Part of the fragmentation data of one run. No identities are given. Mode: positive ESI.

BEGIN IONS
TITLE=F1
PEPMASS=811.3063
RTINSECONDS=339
149.020 4
166.053 6
195.032 4
241.843 4
244.925 4
269.273 5
275.190 6
302.197 4
304.159 4
324.238 4
346.943 4
352.247 4
376.931 4
383.886 5
403.108 4
409.158 6
410.167 7
425.137 100
426.137 32
427.141 11
428.140 4
428.512 4
437.326 4
519.030 4
532.219 5
533.283 4
585.210 5
588.161 4
599.239 4
614.404 5
615.252 4
628.113 4
644.985 4
675.435 4
685.245 4
801.368 4
END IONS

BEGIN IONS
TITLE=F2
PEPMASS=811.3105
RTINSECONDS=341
124.920 7
185.076 9
187.096 7
207.106 6
233.134 7
237.136 6
299.019 6
310.968 9
330.196 7
337.190 7
349.187 7
365.856 6
367.238 8
371.030 8
410.211 6
415.271 6
420.130 9
423.940 10
425.134 100
426.059 6
426.135 10
427.133 29
428.185 10
429.315 6
480.878 6
484.061 8
513.006 6
527.072 7
527.250 7
539.069 7
596.114 6
627.008 8
638.965 9
685.910 8
713.998 8
749.965 8
END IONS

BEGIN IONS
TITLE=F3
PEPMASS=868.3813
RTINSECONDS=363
132.987 10
134.032 10
141.009 8
157.106 9
177.049 7
206.094 9
222.910 9
278.972 9
360.163 9
361.148 10
364.037 8
382.217 10
421.839 11
426.338 7
432.997 8
437.192 8
438.200 14
445.273 11
446.091 11
452.978 12
453.166 100
454.171 49
455.167 20
472.990 8
491.961 10
539.360 8
546.386 9
582.141 7
582.937 7
625.038 8
663.062 9
672.916 7
701.313 9
719.790 7
729.996 9
741.150 8
END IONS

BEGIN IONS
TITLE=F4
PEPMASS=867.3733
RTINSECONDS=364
177.041 4
184.082 4
192.034 4
204.088 5
249.184 7
277.007 5
298.174 4
317.005 5
335.229 5
360.148 4
365.962 4
400.060 4
408.076 4
416.208 6
437.193 5
438.071 6
438.187 4
453.167 100
454.169 36
454.247 4
455.172 14
456.165 7
456.220 4
456.683 5
457.049 5
465.095 4
532.452 4
542.439 5
591.347 6
610.900 4
620.029 4
634.712 4
651.052 5
717.349 5
747.941 4
818.265 4
END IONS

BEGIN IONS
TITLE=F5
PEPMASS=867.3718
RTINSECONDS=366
437.186 6
453.166 100
454.169 35
455.165 16
456.167 4
END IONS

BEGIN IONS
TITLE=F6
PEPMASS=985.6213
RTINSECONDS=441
176.067 4
243.863 5
301.144 5
335.382 6
364.280 4
396.910 5
435.446 4
443.257 8
444.305 5
448.109 5
461.267 19
462.267 8
463.268 4
482.320 12
483.319 5
486.299 5
489.113 6
504.305 100
505.307 43
505.394 5
506.314 6
533.340 6
643.204 5
647.416 5
672.391 5
694.308 4
786.487 5
822.228 6
822.394 5
824.402 4
852.182 4
866.652 4
923.543 4
925.555 6
947.057 5
956.286 6
END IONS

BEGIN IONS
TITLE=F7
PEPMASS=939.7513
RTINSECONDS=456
139.056 3
174.097 3
184.077 3
297.172 4
311.771 3
323.022 4
337.270 5
339.223 5
341.206 16
345.239 8
352.217 4
357.229 9
376.249 4
466.334 4
504.362 3
515.178 5
523.454 4
537.897 4
574.173 3
623.454 3
635.498 6
637.389 3
637.452 4
638.297 3
639.484 100
640.429 4
640.486 58
640.608 5
641.489 14
641.547 4
643.499 6
END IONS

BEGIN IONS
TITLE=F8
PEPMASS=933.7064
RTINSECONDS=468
104.103 4
139.139 4
157.154 3
187.094 3
238.187 4
254.842 4
265.251 3
304.118 3
341.331 3
343.220 38
344.235 4
355.213 5
361.236 3
456.136 3
472.740 3
478.441 4
478.710 3
495.425 4
496.452 3
577.804 3
632.377 4
633.536 3
635.334 3
635.456 100
635.527 6
636.457 26
637.461 7
713.601 3
879.657 3
END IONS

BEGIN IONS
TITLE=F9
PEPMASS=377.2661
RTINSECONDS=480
77.035 51
133.097 47
135.003 33
149.023 44
150.066 48
151.090 34
155.087 35
182.082 100
183.097 35
184.075 34
193.945 27
195.091 38
196.102 47
196.130 54
197.100 37
203.024 23
209.102 44
214.090 23
259.109 28
264.267 47
285.340 19
293.187 38
293.218 58
313.163 23
314.677 23
318.217 45
322.233 48
333.219 32
352.318 32
360.352 42
366.750 29
366.781 33
368.282 23
END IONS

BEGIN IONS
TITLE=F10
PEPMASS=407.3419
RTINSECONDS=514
45.005 4
83.089 7
104.103 4
123.109 3
124.997 5
128.104 3
133.095 4
138.055 4
151.007 4
151.098 3
157.101 5
164.211 4
166.058 3
169.082 3
182.082 7
183.083 3
184.072 13
190.967 4
195.087 4
195.115 4
196.091 4
202.121 4
215.871 3
216.037 3
264.264 16
265.176 3
265.268 6
266.164 4
270.242 4
307.216 7
335.240 3
348.337 4
368.389 3
387.767 3
397.061 3
407.341 100
END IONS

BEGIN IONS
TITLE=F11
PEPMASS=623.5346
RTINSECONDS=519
88.037 13
98.060 16
109.105 16
115.085 100
135.116 15
177.112 15
184.072 35
209.191 14
213.035 17
224.129 17
237.217 14
264.273 16
285.249 32
291.226 15
298.308 14
310.295 14
324.258 19
325.216 18
328.270 17
333.255 19
333.282 20
341.271 14
350.269 16
350.282 23
351.307 27
352.285 18
369.321 14
370.314 20
371.325 16
397.338 13
414.377 15
428.303 15
439.384 21
620.484 32
621.480 30
623.532 20
END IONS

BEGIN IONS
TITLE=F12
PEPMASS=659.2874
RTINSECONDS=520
95.085 9
102.061 10
107.929 8
143.104 9
162.068 8
173.042 8
184.073 15
219.208 8
232.797 11
265.150 8
281.102 9
285.250 8
286.154 10
315.295 8
327.212 8
340.289 8
363.169 11
393.086 8
395.091 8
423.320 9
429.238 9
439.221 11
478.685 9
502.491 8
521.466 13
523.480 10
551.337 10
558.389 8
581.255 11
582.245 12
588.404 8
598.427 8
607.384 13
639.299 15
639.349 8
659.288 100
END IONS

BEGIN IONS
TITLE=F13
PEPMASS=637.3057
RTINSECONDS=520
79.049 10
115.084 13
129.101 12
130.091 15
169.072 11
184.067 13
240.044 13
241.157 10
252.156 12
295.108 16
323.258 11
331.203 12
337.024 32
338.030 13
338.290 12
345.261 10
351.301 11
356.304 10
364.257 13
377.329 11
393.087 46
413.051 12
448.307 10
469.115 17
479.820 12
495.440 11
525.186 38
526.185 11
536.166 12
564.191 10
581.244 100
582.245 40
583.238 12
593.444 10
635.423 10
637.306 32
END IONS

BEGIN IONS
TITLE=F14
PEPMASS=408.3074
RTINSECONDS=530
82.063 18
94.072 13
104.121 13
108.040 16
118.980 11
124.995 21
125.098 17
135.114 15
139.047 15
140.069 15
149.096 11
150.088 12
150.988 13
169.074 19
178.118 13
178.903 15
182.082 32
183.094 11
183.113 12
184.070 100
195.092 13
196.099 14
205.957 12
207.132 14
207.154 11
209.104 14
216.028 11
217.949 11
246.955 19
250.175 18
264.271 22
265.279 14
268.172 11
292.306 13
405.398 12
406.375 12
END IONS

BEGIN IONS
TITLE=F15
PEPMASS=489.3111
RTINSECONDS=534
91.050 4
95.955 5
102.005 3
109.099 4
117.104 5
171.120 4
190.105 4
196.024 5
199.058 3
201.050 4
206.163 5
209.073 4
210.184 8
251.046 4
255.274 3
263.221 4
267.021 5
270.178 3
275.837 3
282.975 3
299.253 4
320.281 3
332.277 4
340.296 4
369.370 4
370.081 4
377.290 3
387.310 5
392.298 4
401.247 4
410.377 3
423.319 3
430.301 5
454.334 4
487.320 3
489.310 100
END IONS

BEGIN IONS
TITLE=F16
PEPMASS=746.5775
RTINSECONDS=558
47.040 5
81.064 5
126.138 4
128.131 4
145.115 5
150.839 4
151.139 4
152.008 4
179.094 4
182.146 4
184.073 100
185.074 9
186.075 4
195.002 9
216.920 4
247.242 4
265.249 7
266.258 4
313.272 4
342.297 4
478.371 4
483.270 4
506.346 4
525.230 5
526.360 4
531.417 4
559.479 4
601.601 4
603.535 14
605.550 52
606.438 6
606.553 15
631.456 4
683.491 5
711.414 4
744.570 4
END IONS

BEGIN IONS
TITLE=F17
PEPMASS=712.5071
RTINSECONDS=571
81.069 13
105.067 14
109.101 13
115.071 16
120.952 15
123.114 14
164.007 23
167.979 13
184.072 26
195.001 26
204.088 12
207.213 14
226.217 13
280.260 14
299.260 17
314.261 13
317.253 14
356.116 13
373.223 12
432.171 14
523.470 100
524.473 46
525.474 31
547.400 13
549.481 13
552.325 21
563.450 13
571.454 26
572.484 12
573.482 46
574.491 22
575.505 26
709.449 15
709.608 13
710.460 14
710.646 14
END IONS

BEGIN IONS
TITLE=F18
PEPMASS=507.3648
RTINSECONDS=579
110.075 16
111.116 11
141.103 12
155.010 11
195.096 10
205.932 10
209.082 10
244.124 9
245.181 8
252.127 9
252.272 13
254.287 13
258.284 9
268.110 13
270.315 9
285.253 9
291.243 10
312.108 10
323.172 13
357.148 8
391.208 15
409.785 9
419.491 10
462.317 10
463.361 14
469.319 9
470.310 14
470.392 10
488.388 9
492.394 11
492.504 8
492.544 12
504.514 9
505.396 16
505.480 10
507.364 100
END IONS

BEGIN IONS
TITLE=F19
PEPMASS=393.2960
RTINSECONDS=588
86.094 11
105.004 10
121.026 17
149.021 100
150.024 11
151.027 7
155.114 10
163.911 10
182.105 6
196.082 9
241.284 10
248.093 12
248.137 9
248.159 8
255.115 11
264.260 7
279.132 11
281.161 5
282.212 6
296.142 5
338.282 8
366.377 8
377.398 11
379.184 7
END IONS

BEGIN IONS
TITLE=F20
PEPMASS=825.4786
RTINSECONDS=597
97.062 8
102.087 11
104.100 11
118.084 8
163.095 8
164.007 9
164.101 11
184.071 100
185.103 9
186.076 11
204.096 9
206.049 13
226.010 11
262.251 9
288.025 9
290.250 9
300.254 9
305.980 75
306.984 14
323.332 9
326.241 9
343.221 11
388.816 12
493.139 9
523.465 12
568.087 9
628.578 9
639.513 9
640.515 8
644.433 10
707.539 12
762.493 10
767.568 11
771.533 8
788.343 9
825.482 35
END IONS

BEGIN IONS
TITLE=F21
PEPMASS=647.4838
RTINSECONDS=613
109.096 10
115.089 14
116.060 10
120.959 12
133.086 12
135.111 12
137.066 10
138.071 10
168.080 11
239.231 11
240.108 11
247.242 10
251.174 10
252.272 10
263.237 13
263.266 11
283.282 10
290.213 14
313.270 12
335.223 11
352.281 18
359.307 12
391.248 19
393.240 13
395.327 13
481.419 10
496.549 11
504.398 12
523.250 10
535.834 9
578.899 10
603.441 13
645.091 12
645.472 30
645.530 17
647.484 100
END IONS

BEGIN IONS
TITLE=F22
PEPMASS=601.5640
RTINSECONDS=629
97.023 9
115.082 13
117.097 12
137.053 9
144.075 8
158.015 8
179.063 11
183.212 9
202.902 8
210.173 9
214.759 11
221.169 12
225.118 10
242.852 12
251.209 13
285.243 11
337.972 13
342.912 9
352.852 12
353.996 10
371.244 9
372.042 12
374.296 14
441.360 13
447.348 8
529.988 11
557.295 11
558.483 9
561.423 9
586.553 9
590.372 10
598.646 14
598.855 9
599.544 9
599.614 8
601.563 100
END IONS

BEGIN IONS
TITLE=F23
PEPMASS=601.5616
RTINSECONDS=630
118.082 18
123.059 15
131.114 15
155.174 13
158.958 12
225.076 14
230.987 15
253.217 10
277.957 10
312.178 14
316.195 9
332.164 11
345.183 11
346.199 11
364.386 16
367.373 12
371.229 9
378.193 8
382.236 11
435.188 15
446.326 8
463.386 13
466.545 11
472.981 10
489.148 13
493.051 12
545.373 10
563.029 11
582.405 9
598.460 8
598.628 10
599.068 8
599.416 9
599.455 9
599.648 8
601.562 100
END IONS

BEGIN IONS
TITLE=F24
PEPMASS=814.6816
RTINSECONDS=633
76.000 8
76.875 8
122.104 11
125.005 8
170.896 8
179.108 8
184.073 100
184.113 8
185.077 9
207.994 8
211.212 8
221.139 8
252.266 7
264.268 16
291.050 8
311.171 7
393.224 9
550.511 7
604.601 11
616.614 10
627.535 8
634.617 10
634.708 8
635.613 7
636.619 7
647.485 10
648.482 15
751.384 8
753.427 8
753.716 10
754.060 8
796.654 9
810.598 17
811.592 8
811.678 8
812.613 8
END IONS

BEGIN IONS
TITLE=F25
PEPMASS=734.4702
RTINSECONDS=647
120.962 20
135.116 24
164.007 26
184.073 35
185.989 24
196.096 49
226.959 23
227.001 22
237.222 26
240.253 33
311.252 26
339.285 26
348.983 24
365.305 20
413.212 26
464.358 20
466.233 21
478.234 22
487.488 23
490.345 20
549.495 25
565.329 29
576.515 26
587.352 21
588.557 20
591.481 27
597.489 23
611.726 22
612.498 25
617.601 20
687.098 23
692.444 26
693.549 24
695.550 20
731.577 21
734.472 100
END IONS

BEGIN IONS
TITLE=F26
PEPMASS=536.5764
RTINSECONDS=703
83.870 4
117.864 3
121.100 4
162.049 4
163.009 4
184.879 3
228.877 4
236.928 3
256.973 4
262.274 3
264.273 4
265.270 4
265.905 4
271.330 4
281.302 3
282.280 10
282.316 5
283.284 5
284.292 14
285.299 5
286.308 4
296.964 3
299.062 8
299.304 9
310.362 3
347.822 4
355.063 4
384.245 3
416.894 4
466.546 4
492.553 4
493.290 3
495.341 4
534.258 4
535.058 5
536.578 100
END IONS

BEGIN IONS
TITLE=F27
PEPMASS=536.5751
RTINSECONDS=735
150.983 12
162.991 14
166.043 13
174.840 12
190.018 14
203.883 16
228.270 13
228.971 11
230.984 14
242.846 13
249.163 13
251.011 11
252.260 11
264.269 14
265.274 11
268.302 19
281.289 13
282.278 44
282.312 30
283.274 14
283.316 11
284.289 11
286.312 15
305.149 14
324.371 12
336.363 20
336.413 13
337.365 13
378.307 14
382.370 22
434.327 11
450.499 12
493.463 12
519.484 11
521.343 14
536.574 100
END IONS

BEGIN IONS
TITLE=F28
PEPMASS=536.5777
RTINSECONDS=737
104.008 11
119.091 15
124.027 10
142.947 12
149.026 10
163.001 9
170.196 11
176.070 10
184.202 12
190.026 10
254.281 14
255.243 16
264.294 13
265.275 10
281.301 11
281.773 16
282.281 26
283.276 10
283.327 14
284.292 21
299.300 23
335.281 12
336.368 11
337.368 18
401.172 13
426.794 10
428.963 10
468.235 11
477.286 10
483.540 10
495.454 11
499.274 10
518.551 13
520.570 12
533.505 14
536.574 100
END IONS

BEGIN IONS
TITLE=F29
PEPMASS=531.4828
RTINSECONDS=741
90.985 17
95.085 15
135.000 8
147.006 13
148.930 8
150.934 12
151.097 8
158.962 17
162.055 14
176.061 13
184.879 14
184.973 15
189.007 10
190.050 9
201.161 15
202.805 10
207.114 19
210.057 8
213.009 7
216.929 12
226.944 10
241.895 12
244.835 10
275.345 11
295.167 9
309.164 13
322.343 13
324.284 15
354.987 11
375.268 8
409.185 9
411.383 9
529.442 14
529.502 9
529.569 20
531.479 100
END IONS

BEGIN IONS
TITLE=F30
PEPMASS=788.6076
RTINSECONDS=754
87.039 16
124.085 24
135.095 12
151.146 14
164.007 14
184.072 100
184.973 12
185.983 11
190.900 16
198.968 16
249.130 12
250.031 13
315.954 12
321.241 13
324.993 12
330.853 18
354.032 15
430.910 13
439.869 13
506.233 12
516.048 15
526.154 12
542.994 14
583.450 24
594.958 12
615.842 13
626.517 18
647.611 14
663.501 14
722.478 29
725.650 15
743.461 13
785.682 11
786.509 12
787.009 17
788.612 24
END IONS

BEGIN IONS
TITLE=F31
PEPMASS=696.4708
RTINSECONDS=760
95.080 5
158.962 5
164.004 7
176.066 6
190.019 5
254.752 4
264.285 6
272.971 7
311.289 5
317.340 5
325.806 6
326.215 6
369.827 6
376.347 5
428.980 5
498.720 4
509.473 4
528.326 5
537.493 5
551.512 5
558.250 6
560.045 5
560.496 100
560.582 6
561.269 5
561.448 7
561.500 42
561.585 10
562.500 13
573.528 5
576.488 5
595.471 5
603.502 5
631.548 5
632.558 4
694.620 14
END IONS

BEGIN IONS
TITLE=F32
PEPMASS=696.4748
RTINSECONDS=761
109.098 4
111.113 5
130.092 6
159.093 3
163.893 4
164.007 4
177.116 4
201.088 5
208.126 4
233.179 5
254.189 5
303.972 4
340.186 3
351.036 5
353.248 4
355.785 5
387.278 5
410.272 5
416.009 4
464.409 4
468.806 4
559.458 4
560.501 100
560.612 6
561.309 4
561.500 58
562.502 13
564.691 4
572.541 5
582.510 4
590.342 5
622.511 4
652.588 4
658.565 4
693.604 4
694.625 22
END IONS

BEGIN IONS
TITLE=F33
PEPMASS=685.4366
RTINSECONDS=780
87.973 7
89.946 7
90.972 7
120.966 10
132.088 6
151.086 8
162.041 6
164.008 11
165.007 8
166.112 8
180.118 8
195.149 8
198.966 6
237.158 8
283.952 8
286.982 7
305.933 7
344.870 6
370.216 6
377.970 7
510.435 6
517.375 7
521.452 10
544.451 8
547.449 6
548.466 6
560.497 21
561.517 11
570.052 7
590.248 7
609.396 6
643.435 6
644.431 6
670.018 7
683.681 7
685.436 100
END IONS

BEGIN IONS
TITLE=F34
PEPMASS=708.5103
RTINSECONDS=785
120.977 10
155.013 11
167.981 12
184.072 45
185.075 21
226.952 9
239.235 10
288.877 11
301.965 10
323.998 13
336.814 10
368.931 10
388.196 10
426.023 10
441.823 11
463.022 14
471.194 12
495.263 78
496.278 13
497.253 10
527.711 10
551.328 90
552.293 11
552.325 36
560.509 11
569.466 10
599.244 10
607.387 100
608.395 42
635.659 12
641.486 23
663.456 87
664.399 11
664.452 40
665.461 10
669.440 13
END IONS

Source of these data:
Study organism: Homo sapiens
Mass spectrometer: maXis
Preparation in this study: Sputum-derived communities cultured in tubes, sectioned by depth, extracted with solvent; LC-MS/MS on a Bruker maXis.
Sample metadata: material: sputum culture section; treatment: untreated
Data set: 3D WinCF Tubes
Repository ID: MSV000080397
